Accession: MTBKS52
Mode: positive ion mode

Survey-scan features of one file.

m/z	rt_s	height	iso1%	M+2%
631.531	1063	5.6e1	-	-
587.465	1063	5.3e1	-	-
537.872	1063	5.0e1	-	-
215.120	1063	2.2e1	-	-
722.348	1063	1.9e1	-	-
552.499	1063	6.5e1	-	-
603.513	1063	5.7e1	-	-
682.583	1063	5.2e1	-	-
588.502	1063	4.8e1	-	-
667.545	1063	4.7e1	-	-
565.505	1063	4.7e1	-	-
1142.600	1063	3.6e1	-	-
530.800	1063	3.3e1	-	-
242.916	1063	3.1e1	-	-
1111.679	1063	2.1e1	-	-
514.485	1063	1.7e1	-	-
1385.574	1063	1.5e1	-	-
582.551	1064	7.1e1	-	-
574.482	1064	5.1e1	-	-
526.492	1064	4.9e1	-	-
710.618	1064	4.7e1	-	-
573.467	1064	3.9e1	-	-
651.492	1064	3.2e1	-	-
704.637	1064	5.9e1	-	-
615.512	1064	4.1e1	-	-
1210.601	1064	3.0e1	-	-
650.800	1064	2.0e1	-	-
482.441	1064	1.9e1	-	-
564.507	1065	7.3e1	-	-
635.577	1065	6.8e1	-	-
674.588	1065	6.7e1	-	-
647.574	1065	6.6e1	-	-
538.494	1065	6.6e1	-	-
616.524	1065	5.9e1	-	-
591.511	1065	5.8e1	-	-
621.375	1065	4.5e1	-	-
599.469	1065	3.3e1	-	-
961.478	1065	2.3e1	-	-
543.411	1065	2.0e1	-	-
582.818	1065	1.7e1	-	-
870.697	1065	5.9e1	-	-
540.495	1065	4.8e1	-	-
561.460	1065	4.3e1	-	-
760.688	1065	3.8e1	-	-
534.456	1065	3.7e1	-	-
570.559	1065	3.0e1	-	-
571.439	1065	2.7e1	-	-
227.948	1065	2.0e1	-	-
604.534	1066	7.8e1	-	-
617.522	1066	5.9e1	-	-
741.811	1066	5.8e1	-	-
903.661	1066	5.3e1	-	-
691.580	1066	4.7e1	-	-
229.136	1066	3.5e1	-	-
431.892	1066	2.8e1	-	-
531.408	1066	2.5e1	-	-
517.401	1066	2.2e1	-	-
548.467	1067	6.1e1	-	-
630.545	1067	5.1e1	-	-
705.611	1067	4.9e1	-	-
716.627	1067	4.9e1	-	-
553.501	1067	4.7e1	-	-
567.510	1067	4.4e1	-	-
521.443	1067	3.3e1	-	-
484.456	1067	2.1e1	-	-
630.531	1067	7.3e1	-	-
593.523	1067	6.4e1	-	-
649.581	1067	5.8e1	-	-
693.624	1067	4.0e1	-	-
101.075	1068	6.7e1	-	-
605.523	1068	6.3e1	-	-
670.564	1068	5.4e1	-	-
535.449	1068	3.1e1	-	-
114.018	1069	2.8e1	-	-
101.011	1069	2.4e1	-	-
117.960	1070	4.7e1	-	-
158.004	1070	6.8e1	-	-
259.874	1070	4.7e1	-	-
246.864	1070	4.1e1	-	-
138.976	1070	4.0e1	-	-
516.704	1070	2.2e1	-	-
165.982	1071	6.4e1	-	-
239.883	1072	5.7e1	-	-
428.747	1072	1.7e1	-	-
130.012	1072	3.4e1	-	-
432.720	1072	1.5e1	-	-
143.040	1072	1.5e1	-	-
396.714	1073	5.7e1	-	-
370.812	1073	3.9e1	-	-
217.858	1073	3.4e1	-	-
429.719	1073	3.2e1	-	-
253.896	1073	6.5e1	-	-
212.880	1073	3.8e1	-	-
172.953	1074	5.4e1	-	-
133.934	1074	2.7e1	-	-
139.468	1074	1.7e1	-	-
126.966	1074	3.4e1	-	-
102.016	1074	2.6e1	-	-
359.795	1074	2.2e1	-	-
145.930	1075	4.0e1	-	-
421.769	1075	2.5e1	-	-
163.989	1075	2.5e1	-	-
391.762	1075	2.3e1	-	-
127.967	1075	2.1e1	-	-
313.886	1075	1.4e1	-	-
169.974	1075	5.8e1	-	-
275.878	1075	4.8e1	-	-
158.001	1075	4.4e1	-	-
159.966	1076	6.7e1	-	-
156.968	1076	5.0e1	-	-
494.763	1076	3.1e1	-	-
271.878	1076	2.8e1	-	-
512.777	1076	1.6e1	-	-
169.977	1076	6.3e1	-	-
112.961	1076	6.2e1	-	-
156.971	1076	4.5e1	-	-
301.871	1076	2.5e1	-	-
171.992	1077	6.8e1	-	-
453.750	1077	4.7e1	-	-
184.978	1077	3.1e1	-	-
147.968	1077	6.8e1	-	-
110.522	1077	3.5e1	-	-
304.876	1077	3.3e1	-	-
363.772	1077	2.9e1	-	-
260.859	1077	2.7e1	-	-
130.008	1077	2.6e1	-	-
160.969	1077	1.5e1	-	-
139.964	1078	4.3e1	-	-
230.877	1078	2.3e1	-	-
136.463	1078	1.4e1	-	-
183.982	1078	2.3e1	-	-
648.582	1078	1.3e1	-	-
149.955	1079	2.9e1	-	-
103.962	1079	1.6e1	-	-
143.046	1079	1.3e1	-	-
145.933	1079	3.9e1	-	-
155.988	1079	2.7e1	-	-
146.975	1079	2.1e1	-	-
310.834	1080	4.0e1	-	-
185.958	1080	3.2e1	-	-
142.965	1081	7.1e1	-	-
334.854	1081	6.0e1	-	-
338.825	1081	4.7e1	-	-
309.828	1081	2.8e1	-	-
153.001	1081	2.0e1	-	-
127.455	1081	1.7e1	-	-
406.767	1081	1.3e1	-	-
293.841	1081	2.7e1	-	-
137.991	1081	1.9e1	-	-
117.939	1082	3.7e1	-	-
275.875	1082	4.0e1	-	-
165.446	1082	3.8e1	-	-
125.473	1082	1.5e1	-	-
109.024	1083	1.4e1	-	-
414.721	1083	4.4e1	-	-
133.973	1083	1.7e1	-	-
114.970	1084	6.8e1	-	-
408.759	1084	4.3e1	-	-
305.863	1084	3.9e1	-	-
185.961	1084	2.8e1	-	-
144.980	1084	2.1e1	-	-
112.016	1084	2.0e1	-	-
102.015	1085	1.5e1	-	-
334.850	1085	5.3e1	-	-
193.917	1086	7.6e1	-	-
338.831	1086	3.5e1	-	-
151.950	1086	1.3e1	-	-
125.470	1087	1.7e1	-	-
145.931	1087	2.3e1	-	-
293.833	1088	4.4e1	-	-
210.918	1088	2.0e1	-	-
149.959	1088	2.5e1	-	-
185.918	1088	1.8e1	-	-
412.733	1088	1.6e1	-	-
155.978	1089	2.1e1	-	-
131.969	1089	1.8e1	-	-
223.907	1089	1.5e1	-	-
142.962	1089	6.9e1	-	-
363.769	1089	3.6e1	-	-
415.735	1089	2.0e1	-	-
415.725	1090	1.8e1	-	-
151.956	1090	1.3e1	-	-
218.861	1090	1.4e1	-	-
318.782	1091	1.9e1	-	-
117.934	1091	1.8e1	-	-
263.855	1092	2.8e1	-	-
158.004	1092	1.9e1	-	-
100.512	1092	1.7e1	-	-
139.965	1094	6.4e1	-	-
131.978	1094	1.6e1	-	-
114.968	1094	6.0e1	-	-
291.846	1095	1.6e1	-	-
143.959	1095	4.7e1	-	-
149.955	1096	1.4e1	-	-
186.952	1097	5.3e1	13	-
111.974	1097	5.0e1	-	-
408.763	1097	3.3e1	-	-
263.852	1098	3.5e1	-	-
112.962	1098	2.8e1	-	-
184.980	1098	1.7e1	-	-
